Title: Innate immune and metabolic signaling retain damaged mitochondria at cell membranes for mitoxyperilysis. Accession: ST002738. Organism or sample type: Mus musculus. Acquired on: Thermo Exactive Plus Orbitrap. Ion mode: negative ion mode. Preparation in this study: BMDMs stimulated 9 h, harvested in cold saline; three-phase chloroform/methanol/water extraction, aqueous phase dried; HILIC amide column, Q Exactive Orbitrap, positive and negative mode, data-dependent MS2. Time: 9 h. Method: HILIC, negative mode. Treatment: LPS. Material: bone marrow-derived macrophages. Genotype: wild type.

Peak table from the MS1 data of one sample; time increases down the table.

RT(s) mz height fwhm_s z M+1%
1024 309.1093 2.5e5 9 - -
1024 642.9922 2.4e5 25 - -
1024 444.0591 2.3e5 11 - -
1024 362.0557 2.1e5 9 - -
1024 772.0753 2.1e5 11 - -
1024 131.0593 1.9e5 9 - -
1024 179.0382 6.1e4 18 - -
1026 193.0653 3.0e5 9 - -
1026 121.0295 2.4e5 30 - -
1026 128.0046 7.7e4 16 - -
1026 504.9954 5.4e4 14 - -
1028 157.1234 3.4e5 21 - -
1028 141.0612 2.7e5 46 - -
1028 304.9663 1.2e5 48 - -
1031 693.9976 2.9e5 16 - -
1031 647.1078 2.3e5 9 - -
1031 267.0962 1.7e5 21 - -
1033 175.0724 1.0e6 9 - -
1033 257.0753 9.2e5 9 - -
1033 339.0784 3.5e5 9 - -
1033 143.9913 3.4e5 18 - -
1033 71.0134 1.8e5 23 - -
1033 503.0846 1.7e5 14 - -
1033 538.0103 8.8e4 25 - -
1033 647.0519 7.8e4 23 - -
1035 391.5714 7.4e5 12 2 30
1035 554.0404 6.9e5 83 - -
1035 838.5499 6.6e5 30 - -
1035 236.9991 5.8e5 14 - -
1035 195.0510 5.3e5 18 - -
1035 198.0495 5.0e5 11 - -
1035 867.0257 4.9e5 28 - -
1035 91.6326 4.7e5 23 - -
1035 319.0024 4.6e5 11 - -
1035 253.1305 4.0e5 9 - -
1035 565.1047 3.4e5 16 - -
1035 480.0007 3.3e5 14 - -
1035 140.9730 3.2e5 34 - -
1035 456.0169 3.0e5 78 - -
1035 839.0507 3.0e5 23 - -
